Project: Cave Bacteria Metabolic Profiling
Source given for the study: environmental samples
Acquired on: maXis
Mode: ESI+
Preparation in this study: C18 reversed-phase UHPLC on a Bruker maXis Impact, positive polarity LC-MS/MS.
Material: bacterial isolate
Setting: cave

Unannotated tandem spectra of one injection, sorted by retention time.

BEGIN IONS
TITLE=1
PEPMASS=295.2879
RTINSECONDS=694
48.9322 4
87.0270 4
102.1295 7
130.1614 46
131.1634 8
184.2051 6
186.2235 100
200.2375 13
214.2529 10
226.2554 4
END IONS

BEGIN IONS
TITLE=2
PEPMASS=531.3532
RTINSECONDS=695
200.2394 26
201.2500 8
228.2719 5
242.2874 6
256.3009 19
257.3036 7
270.3176 100
271.3216 21
298.3468 19
531.3535 46
END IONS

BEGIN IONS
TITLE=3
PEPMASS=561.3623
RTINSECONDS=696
200.2405 38
205.0603 10
214.2517 10
256.3032 21
270.3195 50
271.3246 22
495.8509 11
553.7703 10
559.3869 14
561.3677 100
END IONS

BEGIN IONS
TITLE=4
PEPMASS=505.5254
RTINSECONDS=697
200.2378 11
270.3174 100
271.3207 20
END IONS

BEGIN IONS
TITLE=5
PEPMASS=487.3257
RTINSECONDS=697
144.1743 7
145.0730 5
200.2397 100
201.2409 11
228.2690 9
256.3044 7
270.3138 12
271.3224 7
485.7795 4
487.3269 67
END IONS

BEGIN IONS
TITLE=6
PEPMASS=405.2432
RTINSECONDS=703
116.1453 5
130.1606 100
131.1594 7
161.8860 6
172.2091 13
200.2373 38
201.2478 10
214.2569 5
242.2804 7
270.3173 5
END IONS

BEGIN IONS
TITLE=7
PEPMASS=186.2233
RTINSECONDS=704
84.9569 11
98.9628 25
110.1002 14
116.9733 100
118.9701 35
126.9701 29
127.9754 16
128.9663 28
184.2093 14
186.2211 27
END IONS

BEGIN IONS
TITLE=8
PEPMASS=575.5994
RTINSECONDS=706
141.8823 5
158.0870 4
187.2227 6
200.2391 24
228.2715 18
229.2727 5
270.3178 100
271.3217 27
272.3221 6
298.3486 8
END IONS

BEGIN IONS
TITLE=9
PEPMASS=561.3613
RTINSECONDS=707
130.1636 15
186.2222 17
200.2375 21
256.2990 19
270.3166 45
271.3193 27
298.3433 22
441.7932 11
515.3530 20
561.3577 100
END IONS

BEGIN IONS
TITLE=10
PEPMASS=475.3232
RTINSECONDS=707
130.1608 4
200.2392 100
201.2426 21
242.2867 10
473.3093 8
END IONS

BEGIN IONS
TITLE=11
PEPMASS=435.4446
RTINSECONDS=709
200.2394 100
201.2423 13
270.3175 11
END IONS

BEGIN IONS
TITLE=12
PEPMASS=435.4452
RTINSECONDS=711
200.2392 100
201.2415 16
270.3172 11
271.3212 3
END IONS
